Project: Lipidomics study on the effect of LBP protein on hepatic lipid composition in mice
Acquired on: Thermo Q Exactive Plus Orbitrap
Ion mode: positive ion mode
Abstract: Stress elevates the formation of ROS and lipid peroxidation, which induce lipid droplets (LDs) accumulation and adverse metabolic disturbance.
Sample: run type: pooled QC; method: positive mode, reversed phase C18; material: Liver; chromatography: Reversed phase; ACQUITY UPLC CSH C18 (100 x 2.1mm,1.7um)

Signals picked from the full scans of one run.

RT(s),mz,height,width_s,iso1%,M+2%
979,578.5216,1.2e7,6,-,-
979,623.5032,1.2e7,4,-,-
979,992.8623,9.6e6,4,73,-
979,224.4397,7.5e6,5,-,-
979,237.1964,7.3e6,7,-,-
979,649.5191,6.2e6,5,-,-
979,905.7557,6.0e6,5,-,-
979,927.7403,5.6e6,8,61,-
979,224.1956,5.3e6,5,-,-
979,1778.5197,4.8e6,4,-,-
979,237.4475,4.6e6,9,-,-
979,1751.5041,5.9e6,3,113,-
980,237.2037,3.6e6,6,-,-
981,1033.8970,3.3e6,6,-,-
981,604.5387,2.9e6,6,-,-
984,916.8260,3.8e6,6,-,-
984,237.7076,2.6e6,7,-,-
986,979.8472,9.9e6,11,-,-
986,237.7004,8.0e6,9,-,-
986,237.9515,5.1e6,6,-,-
986,221.6933,4.8e6,6,-,-
986,1020.8938,3.3e6,5,-,-
986,221.9443,3.2e6,4,-,-
987,1008.8941,1.1e7,7,69,25
987,1000.8307,1.1e7,11,77,-
987,925.6925,8.4e6,5,-,-
987,907.7726,8.0e6,7,57,-
987,884.8417,2.5e6,5,-,-
988,224.9504,1.0e7,6,-,-
988,231.2038,1.0e7,8,-,-
988,625.5190,9.7e6,7,55,-
988,899.6820,9.4e6,4,-,-
988,994.8779,8.9e6,7,86,-
988,231.4544,6.1e6,9,-,-
988,1779.5297,5.6e6,4,153,54
989,962.8159,1.6e7,5,57,36
989,903.7392,1.0e7,6,66,-
989,894.7541,9.2e6,6,-,-
989,929.7546,7.3e6,10,82,-
989,1002.8426,5.5e6,8,-,-
989,845.7407,4.0e6,9,-,-
989,925.3165,2.7e6,6,-,-
990,1729.5153,5.7e6,4,-,-
992,212.4394,1.4e7,7,-,-
992,918.8468,1.4e7,7,59,-
992,853.7252,7.3e6,5,-,-
993,879.7407,8.1e6,17,-,-
994,551.5022,1.4e7,8,41,-
995,857.7589,1.3e7,7,62,35
997,984.8958,1.7e7,7,64,-
997,225.2034,1.5e7,9,-,-
997,971.8846,1.0e7,10,-,-
997,225.4541,9.7e6,9,-,-
997,604.5369,8.5e6,7,-,-
998,883.7709,1.1e7,5,72,-
998,970.8804,9.5e6,7,-,-
998,599.5042,7.1e6,4,-,-
998,1066.8778,5.3e6,5,-,-
999,886.7851,1.5e7,6,-,-
999,1783.5610,4.6e6,5,126,-
999,806.5676,2.7e6,11,-,-
1000,231.1966,6.7e6,7,-,-
1000,880.7416,6.1e6,17,-,-
1001,1002.8479,4.3e6,8,-,-
1002,846.7539,1.3e7,12,51,-
1002,810.7529,1.2e7,5,-,-
1002,811.7564,1.0e7,3,-,-
1002,905.7539,6.7e6,14,-,-
1002,1719.5339,6.3e6,5,102,65
1002,563.5028,6.1e6,4,-,-
1002,946.7838,5.6e6,7,-,-
1002,1694.5220,5.5e6,6,-,-
1002,1745.5462,5.1e6,6,130,87
1003,896.7681,1.5e7,14,-,-
1003,920.7671,7.1e6,11,70,-
1003,871.7593,5.2e6,9,-,-
1003,820.7374,4.4e6,10,-,-
1004,222.1967,1.2e7,5,22,-
1004,589.5187,8.5e6,6,-,-
1004,222.4476,7.8e6,5,-,-
1004,215.6932,6.1e6,7,-,-
1004,222.2034,5.7e6,5,-,-
1004,1771.5661,3.5e6,4,107,-
1005,886.8561,1.3e7,5,63,-
1005,894.7543,6.2e6,5,-,-
1005,591.5342,6.2e6,5,-,-
1005,893.7534,5.3e6,4,-,-
1005,215.9442,4.0e6,5,-,-
1005,228.7010,3.5e6,5,-,-
1005,228.9520,2.2e6,4,-,-
1006,238.2045,3.7e6,7,-,-
1006,1037.9286,3.6e6,4,-,-
1006,238.4556,2.9e6,5,-,-
1006,957.7856,2.8e6,5,-,-
1007,231.7003,1.6e7,5,-,-
1007,908.8049,1.1e7,4,-,-
1007,931.7704,1.1e7,4,-,-
1007,231.9512,1.1e7,4,-,-
1007,996.8929,7.8e6,4,-,-
1007,269.2256,7.3e6,6,-,-
1007,1004.8620,6.1e6,5,-,-
1007,967.8436,5.1e6,5,-,-
1007,906.7588,4.1e6,14,-,-
1008,964.8306,1.3e7,7,66,-
1008,231.7076,6.0e6,3,-,-
1008,231.9580,4.7e6,11,-,-
1009,301.2220,6.8e6,4,-,-
1010,1647.4434,1.1e7,4,119,93
1010,859.7722,9.5e6,5,-,-
1010,1646.4397,6.5e6,5,-,-
1010,856.7453,2.8e6,8,-,-
1011,212.6923,1.6e7,6,-,-
1011,212.6989,1.1e7,6,-,-
1011,920.8618,1.0e7,6,61,-
1011,212.9432,9.4e6,5,-,-
1011,212.9496,6.5e6,8,-,-
1011,881.8142,6.2e6,10,-,-
1011,877.3322,2.9e6,7,-,-
1013,629.5494,5.3e6,6,-,-
1013,313.2731,1.8e6,11,-,-
1014,225.9506,1.6e7,9,-,-
1014,225.7070,1.5e7,8,25,-
1014,301.2292,1.1e7,29,-,-
1014,972.8918,1.0e7,18,74,-
1014,225.9578,1.0e7,8,-,-
1014,885.7872,7.7e6,7,-,-
1014,1787.5959,6.3e6,8,-,-
1014,1012.9272,3.4e6,13,-,-
1015,579.5296,1.6e7,9,52,-
1015,752.7484,1.5e7,5,59,-
1015,605.5466,1.2e7,11,51,-
1015,735.7206,1.0e7,4,65,-
1015,876.3282,4.2e6,12,-,-
1015,232.2107,2.9e6,7,-,-
1016,884.8035,9.0e6,4,-,-
1016,907.7728,7.7e6,14,56,-
1016,804.7802,5.3e6,7,56,-
1017,1004.8604,4.9e6,6,-,-
1017,232.2036,3.7e6,22,-,-
1018,915.8176,1.2e7,6,-,-
1018,1005.8675,5.0e6,4,-,-
1018,232.4554,2.1e6,12,-,-
1019,1720.4653,1.3e7,3,-,-
1019,881.7540,9.2e6,19,64,-
1020,222.7072,3.9e6,6,-,-
1020,946.7821,3.7e6,12,84,-
1020,855.7384,3.1e6,9,-,-
1020,1697.5479,2.9e6,5,99,-
1020,222.9577,2.5e6,6,-,-
1021,922.7844,1.6e7,13,-,-
1021,591.5336,1.0e7,5,61,-
1021,948.8890,9.9e6,7,-,-
1021,222.7004,7.5e6,5,-,-
1021,1749.5814,6.7e6,7,156,92
1021,1723.5708,6.1e6,5,102,74
1021,1775.5942,4.8e6,4,86,-
1021,895.7700,4.5e6,7,-,-
1021,617.5501,4.3e6,6,-,-
1021,222.9513,4.2e6,5,-,-
1021,216.1970,4.1e6,4,-,-
1021,806.5686,3.8e6,9,-,-
1021,951.8197,3.6e6,11,-,-
1021,758.5694,3.5e6,11,-,-
1021,618.5534,2.9e6,4,-,-
1021,216.4480,2.9e6,3,-,-
1021,998.9089,1.9e6,7,-,-
1022,229.2045,3.1e6,6,-,-
1022,563.5386,2.1e6,5,-,-
1022,229.2109,1.9e6,6,-,-
1023,834.7891,1.1e7,5,67,-
1023,968.8599,6.3e6,9,58,-
1023,1006.8771,6.2e6,11,68,37
1023,1150.9922,5.9e6,6,62,-
1023,1000.9269,5.9e6,7,65,-
1023,792.7790,5.5e6,5,53,-
1023,229.4556,2.4e6,6,-,-
1024,886.8211,1.5e7,8,61,-
1024,1124.9799,6.0e6,7,76,-
1024,914.8891,4.0e6,5,74,-
1024,766.7618,3.9e6,5,-,-
1024,1099.9677,3.5e6,9,-,-
1024,967.8504,3.1e6,10,-,-
1024,885.8075,2.6e6,4,-,-
1024,821.7398,1.8e6,6,-,-
1025,936.8389,7.7e6,4,68,-
1025,888.8715,7.2e6,4,-,-
1025,269.2257,5.6e6,6,-,-
1025,871.7552,4.4e6,10,-,-
1025,823.7571,3.4e6,10,-,-
1025,962.8531,2.9e6,8,86,-
1025,992.8620,2.8e6,6,-,-
1026,910.8229,8.7e6,6,79,-
1026,971.8773,1.9e6,5,-,-
1027,631.5660,1.6e7,4,37,-
1027,232.7078,6.8e6,8,-,-
1027,935.8019,6.0e6,8,-,-
1027,232.9589,4.2e6,6,-,-
1027,232.9656,2.5e6,7,-,-
1027,782.5672,1.6e6,6,-,-
1028,226.4548,1.5e7,6,-,-
